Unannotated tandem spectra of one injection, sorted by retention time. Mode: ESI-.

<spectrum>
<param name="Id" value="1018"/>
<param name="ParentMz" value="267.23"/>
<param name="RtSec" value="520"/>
<moz>267.23</moz>
<h>100</h>
</spectrum>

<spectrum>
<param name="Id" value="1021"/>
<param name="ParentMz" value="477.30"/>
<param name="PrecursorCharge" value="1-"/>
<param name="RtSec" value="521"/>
<moz>477.30 477.36</moz>
<h>100 6</h>
</spectrum>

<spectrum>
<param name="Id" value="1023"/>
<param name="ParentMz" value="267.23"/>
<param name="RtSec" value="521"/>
<moz>267.23 223.14</moz>
<h>100 16</h>
</spectrum>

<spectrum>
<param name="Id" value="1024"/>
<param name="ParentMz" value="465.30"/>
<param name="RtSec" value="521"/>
<moz>465.31 407.27 389.26 406.29 463.35 301.21 465.34</moz>
<h>100 73 29 6 6 5 5</h>
</spectrum>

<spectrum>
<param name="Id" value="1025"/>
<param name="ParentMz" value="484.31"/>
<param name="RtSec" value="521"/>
<moz>312.29 189.02 313.30</moz>
<h>100 90 42</h>
</spectrum>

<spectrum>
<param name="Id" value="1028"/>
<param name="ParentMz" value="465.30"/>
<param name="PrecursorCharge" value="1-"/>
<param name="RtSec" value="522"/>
<moz>465.31 407.26 389.26 465.24 367.29</moz>
<h>100 45 17 6 4</h>
</spectrum>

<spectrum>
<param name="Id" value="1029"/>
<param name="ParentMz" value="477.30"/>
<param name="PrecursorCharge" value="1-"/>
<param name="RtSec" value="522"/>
<moz>477.30 477.36</moz>
<h>100 7</h>
</spectrum>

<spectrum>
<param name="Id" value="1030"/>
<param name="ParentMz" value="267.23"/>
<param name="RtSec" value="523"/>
<moz>267.23</moz>
<h>100</h>
</spectrum>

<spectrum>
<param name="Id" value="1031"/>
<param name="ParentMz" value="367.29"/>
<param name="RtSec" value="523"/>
<moz>323.30 267.27 367.29 306.20 295.29 269.29 270.29 239.24 268.28</moz>
<h>100 67 33 23 22 18 17 16 14</h>
</spectrum>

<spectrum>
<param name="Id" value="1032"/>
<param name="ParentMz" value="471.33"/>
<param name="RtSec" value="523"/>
<moz>255.23 159.07 105.76 141.06 393.25 302.21 256.24 392.26</moz>
<h>100 67 37 34 33 31 25 25</h>
</spectrum>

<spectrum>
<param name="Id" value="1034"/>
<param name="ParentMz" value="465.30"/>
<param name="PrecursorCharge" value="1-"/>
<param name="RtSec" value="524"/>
<moz>465.31 407.27 389.26 302.21 297.08</moz>
<h>100 39 19 5 3</h>
</spectrum>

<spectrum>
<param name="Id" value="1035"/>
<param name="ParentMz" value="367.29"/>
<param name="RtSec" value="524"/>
<moz>267.27 323.29 306.20 268.27 295.30 351.31</moz>
<h>100 57 31 30 26 20</h>
</spectrum>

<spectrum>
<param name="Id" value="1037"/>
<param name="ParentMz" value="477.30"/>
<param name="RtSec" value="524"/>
<moz>477.30 477.36</moz>
<h>100 7</h>
</spectrum>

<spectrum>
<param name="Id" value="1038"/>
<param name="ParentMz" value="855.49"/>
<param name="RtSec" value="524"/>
<moz>855.50 853.48 491.27 491.32 126.91 299.18 263.09 299.20</moz>
<h>100 32 26 24 20 18 16 16</h>
</spectrum>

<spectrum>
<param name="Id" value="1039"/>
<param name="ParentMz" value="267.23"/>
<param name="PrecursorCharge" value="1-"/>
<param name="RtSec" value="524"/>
<moz>267.23 206.17</moz>
<h>100 6</h>
</spectrum>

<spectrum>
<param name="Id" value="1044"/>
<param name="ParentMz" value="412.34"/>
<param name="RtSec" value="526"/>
<moz>112.98</moz>
<h>100</h>
</spectrum>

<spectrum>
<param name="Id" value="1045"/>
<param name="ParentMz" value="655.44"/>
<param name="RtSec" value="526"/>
<moz>301.22 655.45</moz>
<h>100 46</h>
</spectrum>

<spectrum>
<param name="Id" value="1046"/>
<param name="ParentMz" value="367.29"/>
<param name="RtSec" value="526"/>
<moz>267.27 323.30 306.19 307.19 367.28 324.30 126.91</moz>
<h>100 82 62 59 45 42 38</h>
</spectrum>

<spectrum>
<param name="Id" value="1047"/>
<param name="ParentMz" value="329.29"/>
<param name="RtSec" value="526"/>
<moz>329.29 311.28 313.26 283.25 329.27</moz>
<h>100 17 10 4 4</h>
</spectrum>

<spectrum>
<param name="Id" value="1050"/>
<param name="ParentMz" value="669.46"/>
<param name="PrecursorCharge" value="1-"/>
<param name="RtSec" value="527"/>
<moz>179.06 669.45 609.43 161.05 119.04 610.44</moz>
<h>100 66 26 22 18 14</h>
</spectrum>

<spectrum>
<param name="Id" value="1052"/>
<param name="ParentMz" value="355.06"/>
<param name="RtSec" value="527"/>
<moz>355.06 355.05 126.91 353.31</moz>
<h>100 83 77 22</h>
</spectrum>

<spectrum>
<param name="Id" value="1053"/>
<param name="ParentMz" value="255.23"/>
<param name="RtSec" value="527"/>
<moz>255.23 255.20</moz>
<h>100 23</h>
</spectrum>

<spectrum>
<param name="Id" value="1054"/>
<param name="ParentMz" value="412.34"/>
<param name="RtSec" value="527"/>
<moz>347.24</moz>
<h>100</h>
</spectrum>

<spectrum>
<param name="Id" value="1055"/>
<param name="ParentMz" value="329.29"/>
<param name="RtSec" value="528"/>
<moz>329.29 313.26 311.28 314.26 295.25 312.28</moz>
<h>100 13 13 5 5 4</h>
</spectrum>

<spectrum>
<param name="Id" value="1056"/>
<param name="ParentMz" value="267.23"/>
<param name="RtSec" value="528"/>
<moz>267.23</moz>
<h>100</h>
</spectrum>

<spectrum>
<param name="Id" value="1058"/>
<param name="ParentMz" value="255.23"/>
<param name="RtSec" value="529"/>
<moz>255.23 254.22</moz>
<h>100 6</h>
</spectrum>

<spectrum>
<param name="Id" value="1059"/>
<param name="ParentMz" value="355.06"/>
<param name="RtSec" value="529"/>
<moz>355.06 126.90</moz>
<h>100 66</h>
</spectrum>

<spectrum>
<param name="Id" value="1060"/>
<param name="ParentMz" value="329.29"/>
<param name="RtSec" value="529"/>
<moz>329.29 313.26 311.28 282.28 269.24</moz>
<h>100 8 6 4 4</h>
</spectrum>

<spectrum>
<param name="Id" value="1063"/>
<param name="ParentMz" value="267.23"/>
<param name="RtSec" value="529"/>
<moz>267.23</moz>
<h>100</h>
</spectrum>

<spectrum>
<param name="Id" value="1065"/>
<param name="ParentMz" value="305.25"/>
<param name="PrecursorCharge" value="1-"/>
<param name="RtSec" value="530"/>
<moz>305.25 219.09 305.20 289.17 220.08 145.07</moz>
<h>100 51 33 21 11 9</h>
</spectrum>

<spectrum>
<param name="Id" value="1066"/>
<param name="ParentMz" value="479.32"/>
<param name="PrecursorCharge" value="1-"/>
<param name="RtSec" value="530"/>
<moz>479.32 477.28 126.90</moz>
<h>100 7 4</h>
</spectrum>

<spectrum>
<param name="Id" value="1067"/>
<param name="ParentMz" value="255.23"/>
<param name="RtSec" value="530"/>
<moz>255.23</moz>
<h>100</h>
</spectrum>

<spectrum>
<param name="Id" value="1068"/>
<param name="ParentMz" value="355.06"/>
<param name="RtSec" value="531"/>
<moz>355.06 126.90 255.23 279.23 307.17 310.18</moz>
<h>100 82 21 15 14 12</h>
</spectrum>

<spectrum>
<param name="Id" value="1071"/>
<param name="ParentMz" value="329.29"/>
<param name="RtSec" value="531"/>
<moz>329.29 313.26 311.28 314.26 268.24 312.28</moz>
<h>100 12 6 4 4 4</h>
</spectrum>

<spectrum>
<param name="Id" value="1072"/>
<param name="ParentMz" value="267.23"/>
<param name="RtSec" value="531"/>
<moz>267.23</moz>
<h>100</h>
</spectrum>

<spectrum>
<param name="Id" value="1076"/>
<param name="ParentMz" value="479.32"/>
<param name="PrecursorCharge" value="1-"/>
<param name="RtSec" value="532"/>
<moz>479.32 477.31</moz>
<h>100 5</h>
</spectrum>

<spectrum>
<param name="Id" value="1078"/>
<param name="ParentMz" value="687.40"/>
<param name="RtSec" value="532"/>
<moz>167.07 253.09 641.39 149.06 403.16 126.91 642.39</moz>
<h>100 66 56 47 47 40 38</h>
</spectrum>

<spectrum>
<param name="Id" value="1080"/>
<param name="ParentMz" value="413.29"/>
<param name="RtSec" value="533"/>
<moz>413.06</moz>
<h>100</h>
</spectrum>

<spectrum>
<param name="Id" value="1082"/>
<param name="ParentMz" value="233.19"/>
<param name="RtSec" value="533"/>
<moz>233.19</moz>
<h>100</h>
</spectrum>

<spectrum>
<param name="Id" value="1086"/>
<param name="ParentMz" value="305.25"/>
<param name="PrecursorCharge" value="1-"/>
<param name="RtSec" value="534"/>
<moz>305.25 289.17 219.09 290.16 203.06 291.16</moz>
<h>100 47 39 19 15 14</h>
</spectrum>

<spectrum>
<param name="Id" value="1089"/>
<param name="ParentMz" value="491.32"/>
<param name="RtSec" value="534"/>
<moz>491.32 447.35 491.36 255.23</moz>
<h>100 19 8 7</h>
</spectrum>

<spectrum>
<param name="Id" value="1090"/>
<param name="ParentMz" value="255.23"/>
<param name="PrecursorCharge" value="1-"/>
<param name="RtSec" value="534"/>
<moz>255.23 254.21 255.27</moz>
<h>100 5 4</h>
</spectrum>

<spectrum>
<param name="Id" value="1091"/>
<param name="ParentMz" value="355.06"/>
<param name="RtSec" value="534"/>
<moz>355.06 126.91 355.32 309.31 310.32</moz>
<h>100 79 44 16 15</h>
</spectrum>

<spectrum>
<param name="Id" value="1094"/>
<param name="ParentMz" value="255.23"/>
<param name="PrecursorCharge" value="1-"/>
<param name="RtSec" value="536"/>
<moz>255.23 237.22 255.17</moz>
<h>100 1 1</h>
</spectrum>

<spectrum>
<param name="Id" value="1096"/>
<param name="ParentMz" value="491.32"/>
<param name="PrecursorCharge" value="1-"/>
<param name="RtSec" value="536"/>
<moz>491.32 447.35</moz>
<h>100 13</h>
</spectrum>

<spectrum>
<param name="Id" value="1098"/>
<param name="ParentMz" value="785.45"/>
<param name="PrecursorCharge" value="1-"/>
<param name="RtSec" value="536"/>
<moz>785.45 126.91 683.41 317.21 785.67</moz>
<h>100 12 5 5 4</h>
</spectrum>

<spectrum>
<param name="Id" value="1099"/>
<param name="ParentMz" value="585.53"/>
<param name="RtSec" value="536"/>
<moz>255.23 256.24</moz>
<h>100 12</h>
</spectrum>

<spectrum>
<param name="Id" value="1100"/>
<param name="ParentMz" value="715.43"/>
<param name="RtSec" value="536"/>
<moz>181.09 255.23 126.90 655.41 417.18 399.17 656.41 253.09 491.33 256.24 137.10 179.06 657.42</moz>
<h>100 50 19 18 14 14 13 11 9 8 8 8 7</h>
</spectrum>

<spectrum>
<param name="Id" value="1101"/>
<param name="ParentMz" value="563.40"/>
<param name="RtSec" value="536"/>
<moz>255.23 229.18 256.24 563.40 243.20 306.26 309.14 349.21 305.25 319.19 333.21 213.18 334.22 126.91</moz>
<h>100 54 46 18 16 14 13 11 10 10 9 8 7 7</h>
</spectrum>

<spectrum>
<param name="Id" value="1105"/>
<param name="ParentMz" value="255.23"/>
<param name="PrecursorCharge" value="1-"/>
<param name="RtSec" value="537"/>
<moz>255.23 255.25 237.22</moz>
<h>100 1 1</h>
</spectrum>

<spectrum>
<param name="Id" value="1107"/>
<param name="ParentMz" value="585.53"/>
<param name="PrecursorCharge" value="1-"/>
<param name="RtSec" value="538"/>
<moz>255.23 256.24</moz>
<h>100 16</h>
</spectrum>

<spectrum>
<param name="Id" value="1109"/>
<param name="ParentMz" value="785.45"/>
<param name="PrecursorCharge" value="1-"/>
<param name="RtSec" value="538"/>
<moz>785.45 126.90 377.30 255.23 355.16 510.24 531.37</moz>
<h>100 26 9 7 6 6 6</h>
</spectrum>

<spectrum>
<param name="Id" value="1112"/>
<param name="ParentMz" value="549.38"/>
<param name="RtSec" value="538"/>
<moz>229.18 230.19 549.38 255.24 319.20 320.20 277.15 321.20</moz>
<h>100 15 13 12 10 5 4 4</h>
</spectrum>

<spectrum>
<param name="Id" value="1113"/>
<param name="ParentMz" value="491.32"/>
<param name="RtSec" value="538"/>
<moz>491.32 395.28 447.34 255.23</moz>
<h>100 13 12 9</h>
</spectrum>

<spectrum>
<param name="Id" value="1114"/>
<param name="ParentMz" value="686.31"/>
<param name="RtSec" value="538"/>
<moz>255.23 126.91 256.24</moz>
<h>100 47 27</h>
</spectrum>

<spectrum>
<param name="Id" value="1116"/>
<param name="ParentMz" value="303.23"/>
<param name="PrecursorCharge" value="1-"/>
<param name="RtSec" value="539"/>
<moz>256.24 303.23 255.23 257.24</moz>
<h>100 68 11 11</h>
</spectrum>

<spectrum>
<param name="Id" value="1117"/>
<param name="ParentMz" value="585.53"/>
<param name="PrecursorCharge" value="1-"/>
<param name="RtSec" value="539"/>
<moz>255.23 256.24</moz>
<h>100 16</h>
</spectrum>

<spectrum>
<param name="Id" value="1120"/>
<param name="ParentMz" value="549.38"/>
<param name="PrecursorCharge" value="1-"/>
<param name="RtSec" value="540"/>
<moz>229.18 319.20 255.23 230.19 320.20 126.90 549.38 215.17 277.14</moz>
<h>100 31 29 11 10 10 9 7 5</h>
</spectrum>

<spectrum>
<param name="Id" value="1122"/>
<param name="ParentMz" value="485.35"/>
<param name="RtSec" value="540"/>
<moz>255.23 229.11 126.91 111.08 247.12 173.08 204.99 111.09 256.23</moz>
<h>100 85 84 83 39 30 16 13 13</h>
</spectrum>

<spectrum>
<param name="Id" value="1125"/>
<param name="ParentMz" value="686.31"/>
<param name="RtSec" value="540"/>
<moz>126.90 255.23 179.06 312.29 476.28</moz>
<h>100 69 28 27 27</h>
</spectrum>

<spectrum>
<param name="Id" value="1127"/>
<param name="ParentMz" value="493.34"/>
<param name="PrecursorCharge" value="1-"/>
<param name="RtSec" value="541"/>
<moz>493.34 255.23 363.19 433.26 493.29</moz>
<h>100 5 2 2 2</h>
</spectrum>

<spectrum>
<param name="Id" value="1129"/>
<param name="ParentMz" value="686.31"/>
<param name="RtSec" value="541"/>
<moz>126.91 355.32 355.31 255.23</moz>
<h>100 42 28 13</h>
</spectrum>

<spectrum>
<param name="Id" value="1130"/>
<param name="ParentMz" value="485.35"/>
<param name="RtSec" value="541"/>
<moz>255.23 173.08 126.91 247.12 111.08 229.11 155.07 485.33 256.24 485.35 256.23</moz>
<h>100 82 81 63 57 46 29 25 22 20 19</h>
</spectrum>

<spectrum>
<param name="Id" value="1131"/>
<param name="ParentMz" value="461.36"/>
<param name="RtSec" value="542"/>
<moz>461.36 255.23</moz>
<h>100 22</h>
</spectrum>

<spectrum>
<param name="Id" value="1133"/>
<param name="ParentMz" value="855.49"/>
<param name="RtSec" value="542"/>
<moz>855.49 255.23 491.33 111.04 853.31</moz>
<h>100 13 12 11 11</h>
</spectrum>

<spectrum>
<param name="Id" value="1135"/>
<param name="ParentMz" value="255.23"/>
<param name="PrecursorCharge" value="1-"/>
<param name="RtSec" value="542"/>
<moz>255.23 237.22</moz>
<h>100 1</h>
</spectrum>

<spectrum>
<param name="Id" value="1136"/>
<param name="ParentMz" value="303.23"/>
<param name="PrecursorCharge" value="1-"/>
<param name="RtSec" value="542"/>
<moz>303.23 256.24 257.24 255.23 219.09</moz>
<h>100 60 8 6 2</h>
</spectrum>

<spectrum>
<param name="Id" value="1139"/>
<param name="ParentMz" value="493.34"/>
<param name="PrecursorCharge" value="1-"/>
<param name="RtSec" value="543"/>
<moz>493.34 363.18 126.90 433.27</moz>
<h>100 7 5 4</h>
</spectrum>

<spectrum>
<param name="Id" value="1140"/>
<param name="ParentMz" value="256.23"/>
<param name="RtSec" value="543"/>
<moz>256.24 237.22</moz>
<h>100 4</h>
</spectrum>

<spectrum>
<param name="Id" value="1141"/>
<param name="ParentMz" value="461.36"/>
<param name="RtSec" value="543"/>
<moz>461.36 461.34</moz>
<h>100 12</h>
</spectrum>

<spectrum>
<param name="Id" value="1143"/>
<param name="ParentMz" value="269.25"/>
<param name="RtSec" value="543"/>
<moz>269.25 268.24</moz>
<h>100 73</h>
</spectrum>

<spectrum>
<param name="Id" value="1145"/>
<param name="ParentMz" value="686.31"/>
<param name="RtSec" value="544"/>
<moz>355.32 126.90 356.32 255.23 641.57 558.77 355.06</moz>
<h>100 40 16 15 13 11 8</h>
</spectrum>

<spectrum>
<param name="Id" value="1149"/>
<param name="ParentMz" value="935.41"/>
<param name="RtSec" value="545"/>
<moz>935.41 303.23 807.49 126.90 808.50 457.75</moz>
<h>100 53 47 47 15 13</h>
</spectrum>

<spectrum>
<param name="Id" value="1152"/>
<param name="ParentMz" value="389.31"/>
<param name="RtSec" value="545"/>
<moz>389.31 329.28</moz>
<h>100 49</h>
</spectrum>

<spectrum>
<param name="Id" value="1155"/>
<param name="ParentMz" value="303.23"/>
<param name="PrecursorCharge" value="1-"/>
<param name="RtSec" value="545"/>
<moz>303.23 256.24 255.23</moz>
<h>100 9 1</h>
</spectrum>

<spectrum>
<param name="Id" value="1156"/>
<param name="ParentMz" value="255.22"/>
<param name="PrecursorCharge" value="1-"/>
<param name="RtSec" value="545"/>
<moz>255.23 237.22</moz>
<h>100 1</h>
</spectrum>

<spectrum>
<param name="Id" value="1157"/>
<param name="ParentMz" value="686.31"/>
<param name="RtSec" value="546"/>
<moz>355.32 126.91 642.57 355.07 357.33 356.32</moz>
<h>100 49 16 15 12 12</h>
</spectrum>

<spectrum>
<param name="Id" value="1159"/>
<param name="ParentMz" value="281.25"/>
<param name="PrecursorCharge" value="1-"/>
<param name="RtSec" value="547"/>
<moz>281.25 207.93</moz>
<h>100 1</h>
</spectrum>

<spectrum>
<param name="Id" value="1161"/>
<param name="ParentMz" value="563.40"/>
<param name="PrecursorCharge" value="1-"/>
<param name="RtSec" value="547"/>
<moz>229.18 255.23 563.40 230.18 333.21 243.20 281.25</moz>
<h>100 17 10 10 7 6 5</h>
</spectrum>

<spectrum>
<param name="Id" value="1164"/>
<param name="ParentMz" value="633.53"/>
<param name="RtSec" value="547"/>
<moz>303.23 304.24</moz>
<h>100 23</h>
</spectrum>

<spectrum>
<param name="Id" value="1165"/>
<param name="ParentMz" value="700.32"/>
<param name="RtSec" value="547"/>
<moz>312.29 476.28 641.57 313.30 496.28 255.23 497.29 642.57 303.23 516.29 516.27 126.91 491.32 167.07</moz>
<h>100 72 55 48 46 37 35 33 33 33 32 29 27 26</h>
</spectrum>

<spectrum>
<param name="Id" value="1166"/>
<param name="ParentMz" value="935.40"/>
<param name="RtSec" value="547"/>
<moz>303.23 935.41 126.91 304.24 807.49</moz>
<h>100 56 44 27 17</h>
</spectrum>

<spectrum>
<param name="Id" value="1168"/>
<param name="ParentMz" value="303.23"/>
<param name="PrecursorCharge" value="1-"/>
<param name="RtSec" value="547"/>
<moz>303.23 256.24</moz>
<h>100 2</h>
</spectrum>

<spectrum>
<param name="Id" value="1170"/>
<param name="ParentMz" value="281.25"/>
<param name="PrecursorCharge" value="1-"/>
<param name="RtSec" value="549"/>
<moz>281.25</moz>
<h>100</h>
</spectrum>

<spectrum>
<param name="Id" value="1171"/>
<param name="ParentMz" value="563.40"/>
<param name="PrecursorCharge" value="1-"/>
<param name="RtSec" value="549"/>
<moz>281.25 229.18 282.25 243.20 563.40 255.23 333.21 230.18 126.90 244.20</moz>
<h>100 41 21 21 11 6 5 4 3 3</h>
</spectrum>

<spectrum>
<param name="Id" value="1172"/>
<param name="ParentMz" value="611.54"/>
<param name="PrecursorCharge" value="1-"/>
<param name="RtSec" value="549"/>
<moz>281.25 282.25</moz>
<h>100 18</h>
</spectrum>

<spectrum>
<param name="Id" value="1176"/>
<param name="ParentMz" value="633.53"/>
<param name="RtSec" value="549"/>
<moz>303.23 304.24 281.25</moz>
<h>100 25 6</h>
</spectrum>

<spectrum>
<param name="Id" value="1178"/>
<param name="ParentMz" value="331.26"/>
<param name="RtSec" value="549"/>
<moz>126.91 331.27 331.06 331.28 331.29</moz>
<h>100 97 87 80 78</h>
</spectrum>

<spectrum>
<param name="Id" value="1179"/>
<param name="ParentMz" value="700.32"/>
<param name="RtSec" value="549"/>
<moz>641.57 312.29 313.29 496.28 642.57 516.28 126.91 656.36</moz>
<h>100 87 46 22 21 20 19 14</h>
</spectrum>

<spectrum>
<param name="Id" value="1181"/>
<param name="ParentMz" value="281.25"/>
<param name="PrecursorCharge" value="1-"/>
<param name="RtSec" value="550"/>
<moz>281.25</moz>
<h>100</h>
</spectrum>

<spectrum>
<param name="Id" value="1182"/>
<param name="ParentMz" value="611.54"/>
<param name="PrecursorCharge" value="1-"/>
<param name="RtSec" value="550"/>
<moz>281.25 282.25</moz>
<h>100 17</h>
</spectrum>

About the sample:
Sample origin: Asparagopsis taxiformis
Mass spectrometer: Bruker timsTOF
Sample: sampling year: 2021; material: gametophyte thalli; time: Winter; temp: 20; month: 12; fractiontype: H'
Title: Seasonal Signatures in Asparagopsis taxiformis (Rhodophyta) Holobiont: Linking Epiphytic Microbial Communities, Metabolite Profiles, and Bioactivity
